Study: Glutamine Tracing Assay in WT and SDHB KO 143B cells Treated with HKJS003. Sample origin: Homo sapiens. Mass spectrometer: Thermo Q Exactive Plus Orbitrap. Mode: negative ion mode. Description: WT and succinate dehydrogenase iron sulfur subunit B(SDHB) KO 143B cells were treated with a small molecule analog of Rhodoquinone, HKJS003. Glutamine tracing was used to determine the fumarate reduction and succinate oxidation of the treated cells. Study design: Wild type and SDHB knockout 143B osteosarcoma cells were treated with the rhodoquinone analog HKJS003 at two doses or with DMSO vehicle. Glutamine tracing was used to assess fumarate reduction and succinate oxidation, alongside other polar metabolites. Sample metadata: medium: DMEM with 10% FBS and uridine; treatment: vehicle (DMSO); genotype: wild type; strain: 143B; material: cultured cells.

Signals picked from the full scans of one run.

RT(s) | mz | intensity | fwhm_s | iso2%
447 | 164.839 | 1.9e6 | 23 | -
447 | 136.051 | 1.8e6 | 33 | -
447 | 93.008 | 1.4e6 | 19 | -
449 | 166.834 | 7.6e5 | 23 | -
449 | 155.910 | 5.7e5 | 22 | -
450 | 157.036 | 2.2e6 | 13 | -
450 | 289.070 | 6.3e5 | 12 | 36
451 | 312.909 | 7.9e5 | 19 | -
451 | 258.921 | 6.1e5 | 19 | -
452 | 330.919 | 6.6e5 | 19 | -
453 | 285.046 | 1.8e6 | 14 | 4
455 | 89.023 | 8.0e6 | 22 | -
455 | 217.048 | 7.3e6 | 16 | 35
455 | 160.841 | 2.4e6 | 30 | -
455 | 162.838 | 2.1e6 | 30 | -
455 | 181.071 | 1.7e6 | 16 | -
457 | 198.954 | 1.1e6 | 19 | -
457 | 246.057 | 5.9e5 | 20 | -
460 | 89.023 | 1.1e7 | 10 | -
460 | 130.888 | 4.3e6 | 20 | 40
460 | 128.891 | 3.8e6 | 19 | -
460 | 92.927 | 2.9e6 | 23 | -
460 | 94.924 | 2.1e6 | 23 | -
462 | 96.969 | 6.4e6 | 22 | -
462 | 98.966 | 2.4e6 | 23 | -
462 | 232.925 | 1.1e6 | 20 | -
462 | 286.912 | 1.0e6 | 21 | -
462 | 280.104 | 6.3e5 | 7 | -
463 | 163.839 | 2.1e6 | 26 | -
463 | 283.030 | 1.3e6 | 5 | 3
463 | 319.007 | 1.3e6 | 6 | 36
463 | 308.099 | 1.2e6 | 6 | -
463 | 112.984 | 7.8e5 | 36 | -
463 | 167.833 | 6.7e5 | 26 | -
463 | 361.008 | 5.2e5 | 6 | -
464 | 275.054 | 8.0e5 | 10 | 38
465 | 215.032 | 5.5e7 | 9 | 35
465 | 128.034 | 9.4e6 | 19 | -
465 | 117.018 | 7.0e5 | 36 | -
466 | 134.894 | 2.6e6 | 11 | -
466 | 91.029 | 1.3e6 | 7 | -
466 | 136.891 | 8.0e5 | 11 | -
468 | 131.035 | 1.7e6 | 6 | -
468 | 75.007 | 6.2e5 | 433 | -
469 | 113.023 | 7.8e5 | 7 | -
469 | 88.003 | 5.4e5 | 54 | -
470 | 89.023 | 9.7e6 | 13 | -
470 | 176.009 | 6.7e5 | 9 | -
472 | 259.091 | 1.3e6 | 7 | -
473 | 118.050 | 2.4e7 | 13 | -
473 | 74.023 | 1.4e6 | 14 | -
473 | 306.100 | 7.7e5 | 10 | -
475 | 298.115 | 7.5e6 | 11 | 2
475 | 157.122 | 4.7e6 | 20 | -
475 | 242.052 | 1.1e6 | 20 | -
476 | 195.050 | 2.3e6 | 13 | -
476 | 547.170 | 5.4e5 | 17 | -
478 | 131.035 | 6.4e5 | 6 | -
479 | 152.072 | 5.8e5 | 4 | -
479 | 78.958 | 5.8e5 | 6 | -
480 | 128.034 | 8.0e6 | 7 | -
482 | 107.035 | 6.8e6 | 13 | -
482 | 109.040 | 3.7e6 | 7 | -
482 | 113.023 | 1.6e6 | 24 | -
482 | 91.029 | 1.5e6 | 16 | -
482 | 136.051 | 1.4e6 | 6 | -
482 | 120.056 | 1.3e6 | 14 | -
482 | 130.050 | 8.5e5 | 11 | -
482 | 108.019 | 7.2e5 | 7 | -
482 | 161.045 | 7.2e5 | 44 | -
482 | 149.046 | 6.1e5 | 7 | -
482 | 366.109 | 2.4e6 | 22 | -
483 | 154.061 | 3.4e6 | 16 | 8
483 | 256.096 | 2.9e6 | 11 | 4
483 | 179.055 | 2.5e6 | 26 | -
483 | 197.021 | 2.2e6 | 13 | -
483 | 131.035 | 1.9e6 | 6 | -
483 | 115.039 | 1.6e6 | 31 | -
483 | 71.013 | 9.8e5 | 23 | -
483 | 78.958 | 7.6e5 | 7 | -
484 | 367.105 | 9.2e6 | 21 | -
484 | 242.080 | 4.4e6 | 11 | -
485 | 171.006 | 1.1e7 | 13 | 1
485 | 318.096 | 6.0e6 | 10 | 2
485 | 302.101 | 5.8e6 | 10 | 2
485 | 292.073 | 1.1e6 | 13 | 30
485 | 226.048 | 6.2e5 | 10 | -
485 | 328.117 | 5.9e5 | 12 | -
486 | 88.039 | 3.8e6 | 11 | -
486 | 89.036 | 1.3e6 | 13 | -
486 | 119.034 | 5.4e5 | 20 | -
488 | 126.002 | 1.0e6 | 6 | -
489 | 106.040 | 1.4e7 | 11 | -
489 | 134.061 | 6.5e6 | 6 | -
489 | 109.040 | 3.1e6 | 16 | -
489 | 91.029 | 1.2e6 | 6 | -
489 | 314.126 | 1.2e6 | 11 | 1
489 | 409.176 | 2.2e6 | 7 | 2
489 | 381.111 | 1.3e6 | 7 | -
490 | 332.136 | 5.5e6 | 13 | 3
492 | 278.982 | 8.2e5 | 11 | -
493 | 132.045 | 7.4e5 | 7 | -
493 | 439.141 | 6.8e5 | 8 | -
493 | 465.137 | 5.7e5 | 8 | -
495 | 152.065 | 1.8e6 | 8 | -
495 | 115.039 | 1.7e6 | 6 | -
495 | 223.083 | 1.1e6 | 10 | -
495 | 115.920 | 1.0e6 | 7 | -
495 | 218.067 | 7.6e5 | 11 | -
495 | 271.004 | 8.8e5 | 14 | -
495 | 299.070 | 8.3e5 | 17 | -
495 | 436.114 | 5.2e5 | 13 | 3
496 | 124.006 | 7.2e7 | 14 | 5
496 | 157.122 | 5.3e6 | 23 | -
496 | 151.075 | 3.2e6 | 13 | 8
496 | 79.956 | 1.7e6 | 14 | -
496 | 115.075 | 1.4e6 | 43 | -
496 | 174.054 | 9.1e5 | 23 | -
496 | 224.081 | 7.9e5 | 10 | -
496 | 127.050 | 7.2e5 | 18 | -
496 | 125.006 | 5.3e5 | 13 | -
497 | 152.072 | 2.3e8 | 14 | 1
497 | 134.061 | 1.5e7 | 10 | -
497 | 151.069 | 9.9e6 | 14 | -
497 | 145.061 | 8.2e6 | 14 | -
497 | 132.045 | 9.6e5 | 7 | -
497 | 249.022 | 9.1e5 | 10 | -
497 | 116.050 | 7.3e5 | 14 | -
497 | 305.153 | 6.8e5 | 11 | -
497 | 133.058 | 6.7e5 | 11 | -
498 | 540.055 | 2.5e6 | 12 | 4
499 | 662.103 | 2.7e6 | 12 | 7
499 | 100.932 | 1.2e6 | 13 | -
499 | 188.994 | 1.1e6 | 14 | -
499 | 107.078 | 1.1e6 | 14 | -
499 | 207.004 | 7.1e5 | 14 | -
499 | 133.045 | 5.7e5 | 8 | -
500 | 134.048 | 1.2e7 | 16 | -
500 | 129.091 | 1.5e6 | 43 | -
502 | 106.040 | 7.7e6 | 8 | -
503 | 327.135 | 1.4e6 | 21 | -
503 | 231.062 | 1.2e6 | 11 | 13
503 | 192.069 | 1.0e6 | 13 | -
503 | 144.066 | 7.8e5 | 16 | -
504 | 188.056 | 2.2e7 | 14 | 6
504 | 193.073 | 2.0e7 | 14 | 2
504 | 194.070 | 1.6e7 | 14 | -
504 | 107.035 | 8.7e6 | 16 | -
504 | 189.053 | 7.3e6 | 14 | -
504 | 132.056 | 4.4e6 | 16 | -
504 | 191.066 | 3.9e6 | 14 | -
504 | 133.051 | 2.8e6 | 18 | -
504 | 131.035 | 2.6e6 | 14 | -
504 | 122.035 | 2.0e6 | 14 | -
504 | 157.051 | 1.8e6 | 14 | -
504 | 134.035 | 1.7e6 | 16 | -
504 | 159.067 | 1.3e6 | 14 | -
504 | 147.067 | 1.1e6 | 14 | -
504 | 93.008 | 1.1e6 | 14 | -
504 | 90.008 | 1.1e6 | 14 | -
504 | 121.040 | 9.4e5 | 20 | -
504 | 191.060 | 8.0e5 | 13 | -
504 | 144.056 | 7.7e5 | 14 | -
504 | 172.062 | 7.4e5 | 14 | -
504 | 160.051 | 6.9e5 | 16 | -
504 | 146.071 | 6.1e5 | 16 | -
504 | 148.079 | 6.1e5 | 13 | -
504 | 173.046 | 5.8e5 | 13 | -
504 | 216.089 | 5.4e5 | 18 | -
504 | 149.076 | 5.1e5 | 13 | -
506 | 109.040 | 4.3e6 | 13 | -
506 | 145.051 | 4.1e6 | 14 | 6
506 | 83.024 | 3.1e6 | 7 | -
506 | 192.063 | 3.0e6 | 14 | -
506 | 136.051 | 1.6e6 | 13 | -
506 | 92.024 | 1.6e6 | 14 | -
506 | 163.062 | 1.5e6 | 14 | -
506 | 82.029 | 1.4e6 | 16 | -
506 | 175.062 | 1.4e6 | 16 | -
506 | 134.894 | 1.2e6 | 35 | -
506 | 124.051 | 1.1e6 | 14 | -
506 | 108.019 | 8.4e5 | 14 | -
506 | 110.035 | 6.8e5 | 16 | -
506 | 81.044 | 6.7e5 | 16 | -
506 | 177.077 | 6.4e5 | 14 | -
506 | 170.045 | 6.3e5 | 14 | -
506 | 138.066 | 5.5e5 | 14 | -
507 | 190.056 | 9.8e5 | 14 | -
507 | 292.999 | 7.1e5 | 10 | -
507 | 287.982 | 7.0e5 | 11 | 9
507 | 293.996 | 5.1e5 | 10 | 3
510 | 116.927 | 2.4e6 | 21 | -
510 | 135.970 | 5.7e5 | 326 | -
513 | 91.029 | 2.0e6 | 17 | -
513 | 118.040 | 1.8e6 | 17 | -
513 | 115.039 | 1.5e6 | 24 | -
513 | 107.043 | 1.1e6 | 16 | -
513 | 162.066 | 8.5e5 | 17 | -
513 | 189.077 | 7.9e5 | 16 | -
513 | 202.073 | 7.5e5 | 14 | -
